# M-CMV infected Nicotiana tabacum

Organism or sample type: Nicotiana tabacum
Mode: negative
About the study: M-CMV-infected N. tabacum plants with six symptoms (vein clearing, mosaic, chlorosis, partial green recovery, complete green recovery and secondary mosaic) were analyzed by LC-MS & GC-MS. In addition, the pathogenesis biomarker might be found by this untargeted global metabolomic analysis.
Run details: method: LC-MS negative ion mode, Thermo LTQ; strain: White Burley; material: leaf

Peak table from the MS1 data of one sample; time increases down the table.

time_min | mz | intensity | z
5.69 | 591.5 | 1.9e3 | -
5.69 | 605.8 | 1.8e3 | -
5.69 | 706.6 | 1.6e3 | -
5.69 | 956.7 | 1.4e3 | -
5.69 | 432.6 | 1.2e3 | -
5.70 | 328.9 | 4.6e3 | -
5.70 | 485.6 | 4.3e3 | -
5.70 | 407.9 | 3.6e3 | -
5.70 | 816.9 | 1.7e3 | -
5.70 | 931.7 | 1.3e3 | -
5.71 | 111.3 | 3.6e3 | -
5.71 | 683.4 | 3.2e3 | -
5.71 | 641.3 | 2.7e3 | -
5.71 | 843.5 | 1.9e3 | -
5.71 | 865.3 | 1.2e3 | -
5.71 | 836.2 | 5.5e3 | -
5.71 | 693.1 | 3.8e3 | -
5.71 | 817.9 | 3.0e3 | -
5.71 | 656.8 | 3.0e3 | 1
5.71 | 120.0 | 2.4e3 | -
5.71 | 897.4 | 1.8e3 | -
5.71 | 116.1 | 1.4e3 | -
5.71 | 929.7 | 1.2e3 | -
5.72 | 721.5 | 5.8e3 | -
5.72 | 695.0 | 3.4e3 | -
5.72 | 715.4 | 2.7e3 | 1
5.72 | 805.5 | 2.6e3 | -
5.72 | 954.2 | 2.5e3 | -
5.72 | 609.8 | 1.7e3 | -
5.72 | 188.2 | 1.4e3 | -
5.72 | 906.1 | 1.2e3 | -
5.73 | 819.2 | 4.4e3 | -
5.73 | 930.2 | 2.6e3 | -
5.73 | 590.8 | 2.4e3 | -
5.73 | 815.9 | 1.5e3 | -
5.73 | 482.6 | 1.4e3 | -
5.73 | 193.1 | 1.2e3 | -
5.74 | 845.2 | 4.3e3 | -
5.74 | 505.8 | 4.0e3 | -
5.74 | 177.1 | 3.1e3 | -
5.74 | 370.2 | 2.4e3 | -
5.74 | 523.5 | 2.4e3 | -
5.74 | 207.1 | 1.6e3 | -
5.74 | 310.7 | 1.5e3 | -
5.74 | 678.8 | 6.1e3 | -
5.74 | 393.1 | 4.7e3 | -
5.74 | 907.4 | 4.6e3 | -
5.74 | 696.2 | 4.1e3 | -
5.74 | 581.4 | 4.1e3 | -
5.74 | 675.5 | 4.0e3 | -
5.74 | 858.5 | 2.5e3 | -
5.74 | 169.1 | 2.1e3 | -
5.74 | 851.3 | 1.7e3 | -
5.74 | 753.6 | 1.4e3 | -
5.75 | 384.2 | 5.0e3 | -
5.75 | 682.1 | 4.2e3 | 1
5.75 | 712.7 | 3.9e3 | -
5.75 | 694.0 | 3.6e3 | -
5.75 | 674.7 | 3.2e3 | -
5.75 | 369.4 | 3.1e3 | -
5.75 | 931.9 | 2.5e3 | -
5.75 | 272.4 | 2.2e3 | -
5.75 | 278.7 | 2.2e3 | -
5.75 | 672.7 | 1.8e3 | -
5.75 | 361.5 | 1.8e3 | -
5.75 | 745.8 | 1.8e3 | -
5.75 | 265.3 | 1.6e3 | -
5.75 | 421.6 | 1.3e3 | -
5.75 | 891.0 | 1.2e3 | -
5.76 | 233.3 | 4.5e3 | -
5.76 | 822.2 | 4.3e3 | -
5.76 | 415.3 | 3.6e3 | -
5.76 | 383.5 | 3.2e3 | -
5.76 | 749.6 | 3.2e3 | 1
5.76 | 903.2 | 2.5e3 | -
5.76 | 640.2 | 2.3e3 | -
5.76 | 541.4 | 2.2e3 | -
5.76 | 613.4 | 2.1e3 | -
5.76 | 743.5 | 1.2e3 | -
5.76 | 464.5 | 6.2e3 | -
5.76 | 680.8 | 4.7e3 | -
5.76 | 707.5 | 2.9e3 | -
5.76 | 811.3 | 1.9e3 | -
5.76 | 944.2 | 1.7e3 | -
5.76 | 128.1 | 1.5e3 | -
5.76 | 955.1 | 1.2e3 | -
5.76 | 548.8 | 1.2e3 | -
5.77 | 368.5 | 4.7e3 | -
5.77 | 280.8 | 4.6e3 | -
5.77 | 581.0 | 4.4e3 | -
5.77 | 857.6 | 3.9e3 | -
5.77 | 856.8 | 2.9e3 | -
5.77 | 390.1 | 2.6e3 | -
5.77 | 841.7 | 2.3e3 | -
5.77 | 931.0 | 2.3e3 | -
5.77 | 508.6 | 1.6e3 | -
5.77 | 525.6 | 1.4e3 | -
5.78 | 407.4 | 4.9e3 | -
5.78 | 511.4 | 4.2e3 | -
5.78 | 855.4 | 4.0e3 | -
